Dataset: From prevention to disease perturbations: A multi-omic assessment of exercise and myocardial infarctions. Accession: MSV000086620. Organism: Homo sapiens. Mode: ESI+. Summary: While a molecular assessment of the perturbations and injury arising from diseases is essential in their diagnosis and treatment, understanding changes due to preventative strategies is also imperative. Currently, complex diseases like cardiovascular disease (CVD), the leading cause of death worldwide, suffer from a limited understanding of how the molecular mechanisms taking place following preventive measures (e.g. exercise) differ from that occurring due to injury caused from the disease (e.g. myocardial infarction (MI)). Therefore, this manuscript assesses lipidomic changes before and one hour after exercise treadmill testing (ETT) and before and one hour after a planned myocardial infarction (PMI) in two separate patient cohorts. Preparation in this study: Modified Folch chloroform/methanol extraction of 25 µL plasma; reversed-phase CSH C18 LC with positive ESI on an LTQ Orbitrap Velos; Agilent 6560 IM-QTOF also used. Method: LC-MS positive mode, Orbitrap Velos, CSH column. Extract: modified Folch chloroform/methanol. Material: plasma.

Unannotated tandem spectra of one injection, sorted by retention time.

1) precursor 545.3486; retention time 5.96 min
peak_mz = np.array([167.1211, 184.1320, 185.0431, 186.0067, 266.1383, 371.6644, 483.1233, 524.2483, 525.3883, 526.4205, 527.3495, 528.1168])
I = np.array([35, 227, 36, 50, 130, 71, 35, 70, 38, 999, 559, 54])

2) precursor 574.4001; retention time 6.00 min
peak_mz = np.array([374.1436, 375.1501, 417.3577, 433.5156, 455.2386, 480.7560, 481.5089, 487.4120, 488.3781, 514.2679, 516.3317, 519.4420, 556.3751, 557.3833])
I = np.array([206, 233, 141, 141, 516, 580, 894, 606, 999, 339, 153, 152, 949, 309])

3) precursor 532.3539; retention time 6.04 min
peak_mz = np.array([319.1087, 375.1719, 431.2345, 487.2974, 532.3550])
I = np.array([39, 999, 835, 314, 55])

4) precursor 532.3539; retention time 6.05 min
peak_mz = np.array([431.1819, 487.2713, 515.3444])
I = np.array([228, 999, 32])

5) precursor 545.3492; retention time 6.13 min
peak_mz = np.array([104.1066, 167.9795, 184.0733, 185.0767, 185.9903, 220.1309, 227.0830, 266.1360, 318.2384, 345.1377, 428.9130, 483.1882, 484.1913])
I = np.array([99, 286, 999, 184, 46, 34, 45, 275, 62, 31, 31, 512, 568])

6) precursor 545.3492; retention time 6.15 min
peak_mz = np.array([168.0568, 184.1313, 185.0354, 266.1119, 318.1330, 483.1861, 484.1686, 485.2815, 487.2741, 489.2043, 513.3954, 526.3617, 527.2878, 528.1807])
I = np.array([52, 934, 137, 167, 96, 999, 853, 120, 86, 52, 39, 699, 642, 85])

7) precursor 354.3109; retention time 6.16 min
peak_mz = np.array([103.0609, 175.1896, 254.2269, 267.3177, 279.2759, 282.2775, 284.9561, 296.2444, 307.1644, 308.2910, 318.2822, 335.2895, 336.2968, 337.2535])
I = np.array([420, 283, 445, 255, 238, 153, 194, 915, 186, 349, 409, 490, 999, 527])

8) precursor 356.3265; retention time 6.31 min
peak_mz = np.array([227.0860, 255.1667, 265.2079, 266.2038, 267.0354, 268.0143, 281.2559, 282.2014, 298.3622, 299.1680, 300.2055, 320.2947, 337.2087, 339.2516])
I = np.array([874, 48, 72, 68, 81, 185, 92, 85, 69, 101, 108, 679, 95, 999])

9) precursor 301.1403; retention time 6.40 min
peak_mz = np.array([191.2213, 245.2276, 263.2371, 265.2254, 266.3186, 282.2891, 283.2205, 284.2965])
I = np.array([33, 43, 32, 249, 50, 74, 999, 97])

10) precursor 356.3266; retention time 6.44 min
peak_mz = np.array([110.8824, 266.9977, 267.9988, 285.0110, 286.0101, 320.2558, 341.8543])
I = np.array([32, 62, 149, 39, 145, 999, 31])

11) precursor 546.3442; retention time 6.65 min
peak_mz = np.array([104.1068, 105.1101, 184.0733, 185.0768, 186.0776, 527.3326, 528.3350, 546.3453])
I = np.array([365, 92, 999, 257, 55, 177, 65, 107])

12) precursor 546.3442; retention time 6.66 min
peak_mz = np.array([184.1579, 185.0927, 527.3829, 528.1849])
I = np.array([267, 76, 999, 192])

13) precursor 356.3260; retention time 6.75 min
peak_mz = np.array([118.1427, 165.1291, 199.1057, 243.2372, 245.0198, 264.2980, 281.3447, 294.1534, 296.1812, 299.1646, 300.1896, 320.2675, 338.2117, 346.7405])
I = np.array([126, 130, 320, 172, 112, 149, 107, 118, 236, 136, 201, 999, 756, 283])

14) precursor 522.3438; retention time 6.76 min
peak_mz = np.array([104.1068, 105.1101, 184.0734, 185.0768, 186.0776, 503.3327, 504.3351, 522.3452])
I = np.array([351, 92, 999, 308, 142, 81, 64, 86])

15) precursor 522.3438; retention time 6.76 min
peak_mz = np.array([184.1274, 185.0607, 503.3577, 504.1588])
I = np.array([301, 83, 999, 239])

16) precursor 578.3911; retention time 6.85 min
peak_mz = np.array([520.3513, 559.4620, 560.4089])
I = np.array([999, 169, 104])

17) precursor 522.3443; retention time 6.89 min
peak_mz = np.array([104.1067, 105.1099, 167.9794, 184.0731, 185.0766, 185.9907, 186.0776, 457.4018, 458.4077, 461.2037, 479.2118, 486.4012, 504.3361, 522.3442])
I = np.array([321, 105, 319, 890, 320, 49, 206, 73, 82, 999, 68, 52, 68, 180])

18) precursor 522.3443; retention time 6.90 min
peak_mz = np.array([184.0086, 185.0482, 186.0999, 457.3261, 461.1649, 467.4341, 485.3599, 486.3794, 502.4645, 503.3357, 504.3003])
I = np.array([353, 125, 49, 38, 491, 30, 65, 42, 53, 995, 999])

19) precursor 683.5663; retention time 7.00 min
peak_mz = np.array([172.1271, 198.0890, 210.1290, 228.0987, 256.1488, 269.1833, 276.2512, 280.2538, 294.2191, 296.2320, 354.3161, 386.3034, 607.4789, 625.5233])
I = np.array([284, 482, 245, 226, 252, 191, 170, 541, 999, 251, 324, 212, 415, 909])

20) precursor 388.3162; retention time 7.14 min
peak_mz = np.array([229.1601, 272.2346, 319.2511, 323.0473, 326.8581, 332.2644, 342.2684, 344.3747, 347.1909, 353.4041, 356.1659, 369.2365, 370.3994, 371.3060])
I = np.array([45, 84, 65, 41, 44, 107, 128, 42, 199, 87, 87, 84, 478, 999])

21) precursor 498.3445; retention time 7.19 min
peak_mz = np.array([184.0330, 185.0336, 186.0335, 479.3358, 480.3096])
I = np.array([830, 310, 106, 999, 443])

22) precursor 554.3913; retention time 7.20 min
peak_mz = np.array([104.1067, 106.8514, 124.9070, 184.0739, 240.0993, 255.2321, 412.1259, 424.3961, 494.2702, 498.2358, 542.4084])
I = np.array([999, 159, 190, 350, 351, 827, 213, 178, 398, 282, 190])

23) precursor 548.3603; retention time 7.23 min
peak_mz = np.array([184.0658, 185.0446, 529.3796, 530.3479])
I = np.array([275, 72, 999, 418])

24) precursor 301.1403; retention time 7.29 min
peak_mz = np.array([245.0780, 301.1414])
I = np.array([11, 999])

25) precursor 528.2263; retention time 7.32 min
peak_mz = np.array([96.0805, 387.2893, 528.2274])
I = np.array([999, 47, 160])

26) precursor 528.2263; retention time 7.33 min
peak_mz = np.array([241.1989, 322.1263, 377.0604, 378.2283, 387.3106, 433.1846, 448.2962, 466.2685, 467.2752, 469.3185, 472.1608, 484.2975, 509.5239, 510.3377])
I = np.array([91, 44, 43, 167, 310, 51, 85, 153, 55, 63, 222, 130, 67, 999])

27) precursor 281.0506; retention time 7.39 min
peak_mz = np.array([149.0058, 165.1862, 179.2122, 184.2243, 205.1603, 206.0668, 207.0890, 221.0735, 245.2046, 246.2982, 263.2647, 264.2313])
I = np.array([37, 33, 38, 46, 45, 80, 84, 34, 451, 104, 999, 302])

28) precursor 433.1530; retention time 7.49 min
peak_mz = np.array([215.1512, 223.0600, 244.9933, 271.1959, 279.1109, 321.0347, 335.1935, 377.0940, 377.7029])
I = np.array([109, 102, 121, 66, 300, 319, 393, 999, 36])

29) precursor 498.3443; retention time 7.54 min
peak_mz = np.array([104.0880, 184.0755, 185.0625, 479.3151, 480.2757])
I = np.array([62, 236, 76, 999, 176])

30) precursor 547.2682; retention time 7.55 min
peak_mz = np.array([184.0292, 487.2290, 491.2640, 495.7771, 528.3464, 529.3524, 530.2913])
I = np.array([334, 97, 143, 31, 999, 699, 91])
